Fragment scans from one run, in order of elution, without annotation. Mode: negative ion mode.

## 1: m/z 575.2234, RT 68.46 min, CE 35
**above 25% of base peak** 359.3636
**below 25%** 446.0392, 457.2286, 557.3425, 249.2200, 531.4316, 215.0774, 512.2980, 409.3867

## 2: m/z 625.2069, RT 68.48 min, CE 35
**above 25% of base peak** 461.2615, 341.1194, 367.1976
**below 25%** 505.1519, 282.0981, 353.2197, 281.1568, 429.3203, 297.1325

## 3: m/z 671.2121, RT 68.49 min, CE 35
**above 25% of base peak** 639.3163, 635.5121, 625.2060, 653.2746, 593.3662, 461.2184, 553.1948, 377.3470, 381.2969, 497.1605
**below 25%** 626.9557, 456.2079, 609.4474, 305.9040, 277.0344, 287.9507, 608.2479, 644.3237, 628.2413, 627.5780, 641.6796, 654.2818

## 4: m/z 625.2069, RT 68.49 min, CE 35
**above 25% of base peak** 461.2444, 341.1188, 462.2782, 505.1558, 367.1525
**below 25%** 282.1625, 368.1863, 506.1735, 342.1323, 353.1804, 429.2226, 297.1711, 281.1322

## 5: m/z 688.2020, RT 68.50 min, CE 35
**above 25% of base peak** 625.3217
**below 25%** 670.2122, 642.3998, 641.2095, 524.7582

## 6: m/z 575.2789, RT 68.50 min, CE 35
**above 25% of base peak** 359.3496
**below 25%** 446.1115, 171.1674, 215.2110, 531.4174, 457.4034

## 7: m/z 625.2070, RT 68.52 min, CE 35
**above 25% of base peak** 461.2241, 341.1733
**below 25%** 367.1593, 505.1087, 282.1986, 429.2355, 353.3114, 281.1526, 297.2042

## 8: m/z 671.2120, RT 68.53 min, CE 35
**above 25% of base peak** 575.3565, 306.0529, 635.2996, 626.9902, 539.4999, 255.0475, 639.1613, 609.6151, 628.2598, 653.6552, 581.4432, 641.6911, 625.5254, 307.2551, 623.4561, 338.2573, 554.5394
**below 25%** 565.6695, 253.7306, 445.1464, 638.5015, 661.7416

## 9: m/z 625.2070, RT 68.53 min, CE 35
**above 25% of base peak** 461.2394, 462.2194
**below 25%** 341.1265, 505.1241, 367.1615, 282.1158, 506.2269, 342.1652, 429.3046, 368.1819, 353.1319, 281.1200, 297.1173

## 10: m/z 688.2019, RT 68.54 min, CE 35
**above 25% of base peak** 625.2896
**below 25%** 641.7252, 657.3941, 653.0803

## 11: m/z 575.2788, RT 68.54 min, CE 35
**above 25% of base peak** 359.2893
**below 25%** 446.0048, 457.1420, 557.2477, 215.0742, 529.2868

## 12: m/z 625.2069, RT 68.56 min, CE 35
**above 25% of base peak** 461.2273
**below 25%** 341.1806, 505.0934, 367.2260, 282.1433, 429.3161, 297.0671, 281.1702

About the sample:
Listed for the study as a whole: Petroselinum crispum, blank sample
MS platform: LTQ-FT (Thermo Fisher Scientific)
This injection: organism: Petroselinum crispum; cultivar: Paramount; tissue: root
Project: LC-MS analysis of parsley
Repository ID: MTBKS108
